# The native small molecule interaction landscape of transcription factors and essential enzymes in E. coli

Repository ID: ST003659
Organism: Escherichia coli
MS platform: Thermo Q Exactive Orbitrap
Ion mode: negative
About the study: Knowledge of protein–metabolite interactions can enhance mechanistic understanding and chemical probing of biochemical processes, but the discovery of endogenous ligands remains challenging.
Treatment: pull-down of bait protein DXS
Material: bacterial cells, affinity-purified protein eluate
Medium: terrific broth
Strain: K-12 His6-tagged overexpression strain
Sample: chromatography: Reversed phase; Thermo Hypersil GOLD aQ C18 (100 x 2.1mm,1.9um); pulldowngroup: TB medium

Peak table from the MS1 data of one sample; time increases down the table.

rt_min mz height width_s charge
2.05 754.732 1.3e4 10 -
2.07 856.672 2.4e4 28 -
2.07 750.708 1.9e4 36 -
2.07 320.873 1.5e4 59 -
2.07 239.201 1.2e4 10 -
2.12 194.876 1.4e4 10 -
2.14 186.121 1.3e4 26 -
2.14 170.118 1.3e4 13 -
2.16 214.908 2.8e4 83 -
2.18 240.887 3.6e4 89 -
2.20 117.045 1.5e4 64 -
2.22 130.925 2.3e4 78 -
2.22 216.903 1.5e4 24 -
2.22 256.861 1.1e4 12 -
2.24 146.992 1.7e4 29 -
2.24 149.080 1.1e4 15 -
2.24 282.875 1.1e4 9 -
2.24 206.897 1.0e4 8 -
2.26 280.880 2.9e4 91 -
2.26 125.899 1.7e4 9 -
2.29 186.084 1.4e4 59 -
2.29 166.983 1.3e4 14 -
2.29 242.212 1.1e4 27 -
2.31 233.190 1.8e4 110 -
2.31 112.003 1.0e4 18 -
2.33 242.883 1.7e4 62 -
2.33 107.049 1.3e4 32 -
2.33 132.995 1.1e4 23 -
2.33 234.932 1.0e4 15 -
2.35 120.081 1.1e4 9 -
2.39 231.175 1.4e4 35 -
2.39 269.176 1.3e4 10 -
2.39 123.055 1.1e4 12 -
2.41 224.077 3.8e4 67 -
2.41 134.922 1.2e4 35 -
2.41 311.223 1.0e4 8 -
2.44 211.170 1.8e4 110 -
2.44 250.144 1.4e4 74 -
2.44 221.118 1.3e4 10 -
2.44 126.091 1.1e4 12 -
